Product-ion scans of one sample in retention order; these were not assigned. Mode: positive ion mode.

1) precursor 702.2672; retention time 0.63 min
strong (>30%): 362.0969
medium (5-30%): 145.0498 163.0620 263.0609 272.0683 281.0730 325.1107 353.0882 365.1059
weak (<5%): 363.1077

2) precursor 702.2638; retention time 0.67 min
strong (>30%): 145.0490 163.0607 353.0923 362.0977 365.1070
medium (5-30%): 91.0408 272.0699 281.0676 325.1094 343.1232

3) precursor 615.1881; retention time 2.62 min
strong (>30%): 337.1038
medium (5-30%): 301.0737 319.0950 335.0486 335.1161 338.1078 371.0648 421.9493 461.4211
weak (<5%): 311.1187

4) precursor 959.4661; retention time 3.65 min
strong (>30%): 286.1755
medium (5-30%): 183.1479 183.1692 184.1547 211.1417 287.1801 689.8007 858.3937 858.8984 875.5281

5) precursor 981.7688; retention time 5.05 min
strong (>30%): 183.1485 211.1428 226.1184 354.1786
medium (5-30%): 101.0719 129.1007 227.1216 323.1728 327.1636 436.2508

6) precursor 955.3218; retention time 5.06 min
strong (>30%): 183.1520 211.1450 226.1184
medium (5-30%): 110.0733 197.1282 323.1705 327.1698 354.1780 624.3760 697.3664

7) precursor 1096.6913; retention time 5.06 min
strong (>30%): 183.1521 198.1241 211.1417 226.1177 323.1696 436.2557 453.2437 511.2845
medium (5-30%): 245.1263 572.3315

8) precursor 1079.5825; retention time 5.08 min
strong (>30%): 211.1432 226.1181
medium (5-30%): 101.0741 183.1473 184.1496 323.1688 327.1683 436.2573 624.3691 640.3909

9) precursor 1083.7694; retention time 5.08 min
strong (>30%): 183.1496 211.1444 226.1192 323.1712
medium (5-30%): 327.1625 354.1756 436.2534 598.2971 640.8821 862.4719

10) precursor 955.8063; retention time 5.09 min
strong (>30%): 183.1491 211.1446 226.1190 354.1784 436.2578
medium (5-30%): 198.1236 388.1661 453.2419 519.2640 572.3303

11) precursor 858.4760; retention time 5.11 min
strong (>30%): 183.1481 198.1242 211.1445 226.1180 323.1737 354.1759
medium (5-30%): 110.0709 217.1340 226.1555 640.3752

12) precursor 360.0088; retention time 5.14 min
strong (>30%): 237.1026
medium (5-30%): 106.9769 107.0414 113.0591 119.0037 167.0193 201.0791 217.0735 219.0920 255.1054

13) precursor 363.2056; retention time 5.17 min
strong (>30%): 237.1004
medium (5-30%): 113.0627 139.0235 167.9639 201.0782 219.0933 220.0933 255.1143 343.1786 349.0346

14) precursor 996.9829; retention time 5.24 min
strong (>30%): 183.1488 211.1442 226.1187 268.1314 286.1394
medium (5-30%): 198.1233 323.1719 339.1994 399.2229 624.3718

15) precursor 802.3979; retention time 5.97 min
strong (>30%): 337.2754 556.3024
medium (5-30%): 124.0730 152.0698 220.0360 338.2786 557.3071 586.3061 766.3922 784.4055

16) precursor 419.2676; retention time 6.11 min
strong (>30%): 247.1225 265.1320
medium (5-30%): 211.1012 229.1112 248.1246 266.1375 283.1426
weak (<5%): 267.1317 419.2668

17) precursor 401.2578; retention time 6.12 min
strong (>30%): 247.1221 265.1324
medium (5-30%): 211.1005 229.1114 248.1242 249.1543 266.1355 283.1422
weak (<5%): 230.1146 267.1323

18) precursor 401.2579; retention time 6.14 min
strong (>30%): 247.1228 265.1318
medium (5-30%): 211.1013 229.1098 248.1252 266.1370 283.1426
weak (<5%): 230.1159 249.1508 309.1732

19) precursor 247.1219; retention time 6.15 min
strong (>30%): 229.1136 247.1209
medium (5-30%): 125.0909 130.0686 150.9805 199.0431 211.1022 241.9803 245.1052

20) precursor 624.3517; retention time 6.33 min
strong (>30%): 622.0288
medium (5-30%): 540.0054
weak (<5%): 337.2730 393.9695 475.9918 477.9897 541.0081 558.0165

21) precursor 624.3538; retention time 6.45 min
strong (>30%): 622.0289
medium (5-30%): 257.1436 275.1533 293.1642 313.1705 331.1781 540.0056
weak (<5%): 349.1918 477.9929 558.0173

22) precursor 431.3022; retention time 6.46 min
strong (>30%): 131.0011 149.0123 167.0228 203.1124 223.0496 275.1513 293.1647 294.1950 331.1791 349.1897

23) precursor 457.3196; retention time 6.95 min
strong (>30%): 275.1529 293.1636
medium (5-30%): 239.1318 257.1429 276.1562 277.1853 294.1659 311.1736
weak (<5%): 258.1460

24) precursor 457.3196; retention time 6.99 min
strong (>30%): 275.1523 293.1636
medium (5-30%): 239.1321 257.1421 276.1555 277.1869 294.1662 311.1762
weak (<5%): 258.1488 277.1570

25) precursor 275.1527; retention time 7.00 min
strong (>30%): 275.1527
medium (5-30%): 239.1303 257.1419
weak (<5%): 125.0314 156.0130 221.1298 223.1554 240.1360 258.1468 259.1737

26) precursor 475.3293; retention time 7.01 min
strong (>30%): 275.1524 293.1632
medium (5-30%): 239.1308 257.1433 276.1570 311.1729
weak (<5%): 258.1461 277.1608 294.1704 457.3192

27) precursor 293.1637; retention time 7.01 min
strong (>30%): 275.1525 293.1638
medium (5-30%): 239.1305 240.1301 257.1399 258.1452 276.1551
weak (<5%): 91.0737 165.0529 277.1508

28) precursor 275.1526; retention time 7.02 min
strong (>30%): 275.1524
medium (5-30%): 239.1301 257.1423
weak (<5%): 110.9736 149.0243 219.0885 230.2525 240.1376 258.1427 259.1733

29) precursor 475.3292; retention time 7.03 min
strong (>30%): 275.1527 293.1637
medium (5-30%): 239.1311 257.1410 276.1571 294.1680 311.1741
weak (<5%): 457.3177

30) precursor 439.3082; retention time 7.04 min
strong (>30%): 257.1398 275.1535 293.1638
medium (5-30%): 239.1330 258.1452 276.1564 294.1659 311.1733
weak (<5%): 277.1535 312.1798

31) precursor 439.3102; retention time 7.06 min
strong (>30%): 275.1532 293.1639
medium (5-30%): 239.1341 257.1417 276.1556 294.1654 311.1717
weak (<5%): 201.1866 307.1601 375.1013

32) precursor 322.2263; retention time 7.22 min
strong (>30%): 285.1730 303.1848
medium (5-30%): 131.0038 149.0128 167.0241 185.0328 223.0490 267.1637 285.2394 304.1916

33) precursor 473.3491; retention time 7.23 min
strong (>30%): 112.0276 131.0023 217.1268 223.0491 303.1855 322.2253 359.2082 377.2196
medium (5-30%): 167.0218 285.1726

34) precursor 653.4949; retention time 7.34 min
strong (>30%): 325.2346 351.2490
medium (5-30%): 217.1283 315.1660 317.1703 326.2436 352.2588
weak (<5%): 135.1257 230.1276 353.2550

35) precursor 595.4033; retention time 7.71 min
strong (>30%): 317.1781 335.1900
medium (5-30%): 318.1831 336.1931
weak (<5%): 301.1992 337.1944

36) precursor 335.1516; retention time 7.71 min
strong (>30%): 317.1785
medium (5-30%): 140.9866 157.0163 170.9931 174.9908 189.0083 191.0033 225.0439 318.1806 333.1522

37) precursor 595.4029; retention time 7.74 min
strong (>30%): 317.1790 335.1903
medium (5-30%): 318.1836 336.1917
weak (<5%): 321.1746 337.1939 339.1859 353.2007

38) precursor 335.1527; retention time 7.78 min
strong (>30%): 317.1790
medium (5-30%): 140.9832 165.0016 166.9985 169.0135 174.9899 185.0126 189.0049 318.1883 333.1506

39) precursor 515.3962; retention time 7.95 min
strong (>30%): 167.0232 223.0487 231.1420 295.1943 313.2097 331.2157 350.2560 405.2564
medium (5-30%): 349.2201 387.2442

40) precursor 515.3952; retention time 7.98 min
strong (>30%): 223.0480 231.1429 313.2088 331.2142 350.2587 387.2397
medium (5-30%): 149.0114 295.1939 332.2208 349.2260

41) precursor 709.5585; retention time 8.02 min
strong (>30%): 353.2657 379.2825
medium (5-30%): 354.2713 380.2847
weak (<5%): 184.0742 355.2750 381.2820

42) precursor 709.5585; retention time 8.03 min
strong (>30%): 353.2652 379.2824
medium (5-30%): 354.2708 380.2854
weak (<5%): 343.1932 355.2715 381.2849

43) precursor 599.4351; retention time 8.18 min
strong (>30%): 337.2051
medium (5-30%): 319.1945 320.1955 338.2085 355.2140 356.2209
weak (<5%): 339.2084 339.2411

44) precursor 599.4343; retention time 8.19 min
strong (>30%): 337.2049
medium (5-30%): 319.1951 320.1935 338.2078 355.2146
weak (<5%): 337.2635 339.2173 356.2196

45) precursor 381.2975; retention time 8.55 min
strong (>30%): 140.9863 170.9946 174.9909 185.0107 189.0057 190.9996 199.0255 203.0197
medium (5-30%): 153.0225 157.0163

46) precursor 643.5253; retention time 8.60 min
strong (>30%): 643.5251
medium (5-30%): 339.2881 361.2684 641.4408 641.9480
weak (<5%): 155.0224 249.1124 327.2363 339.3273 420.3032

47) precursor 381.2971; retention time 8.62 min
strong (>30%): 170.9955 174.9894 185.0114 189.0048 203.0227 381.2972
medium (5-30%): 130.9998 143.0016 171.0334 191.0001

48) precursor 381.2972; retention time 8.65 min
strong (>30%): 174.9891 185.0098 189.0068 191.0008 203.0218 381.2951
medium (5-30%): 157.0187 170.9949 176.9831 181.0522

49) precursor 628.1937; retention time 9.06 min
strong (>30%): 223.0649 285.0080 299.0628 355.0701 356.0740
medium (5-30%): 224.0661 225.0426 300.0652 359.0302 371.0986

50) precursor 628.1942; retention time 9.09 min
strong (>30%): 223.0637 225.0428 299.0607 355.0690 356.0692 359.0273 373.0783
medium (5-30%): 167.0583 281.0515 357.0665

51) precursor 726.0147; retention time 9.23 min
strong (>30%): 184.0754 234.1771 313.1927 337.1066 337.2666 361.2702 389.2503 447.2871 542.4878 666.4767

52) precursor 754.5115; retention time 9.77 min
strong (>30%): 87.0488 117.0895 157.1218 175.1327 184.0738 392.2859 417.2420 475.2875 533.3406 707.4586

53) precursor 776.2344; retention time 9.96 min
strong (>30%): 299.0637 355.0711 359.0301
medium (5-30%): 223.0644 281.0520 285.0078 356.0759 357.0714 371.1014 429.0882

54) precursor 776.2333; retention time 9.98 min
strong (>30%): 299.0596 355.0711 359.0297
medium (5-30%): 167.0547 223.0645 285.0097 341.0172 356.0722 371.1001 429.0863

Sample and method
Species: Homo sapiens
MS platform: maXis
This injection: method: positive ESI, C18 RP-UPLC, maXis Impact, 5 uL injection; clinical group: healthy; extract: methanol-water (4:1); material: breast milk
Keywords: breast milk, GNPS, SEED CMI
Accession: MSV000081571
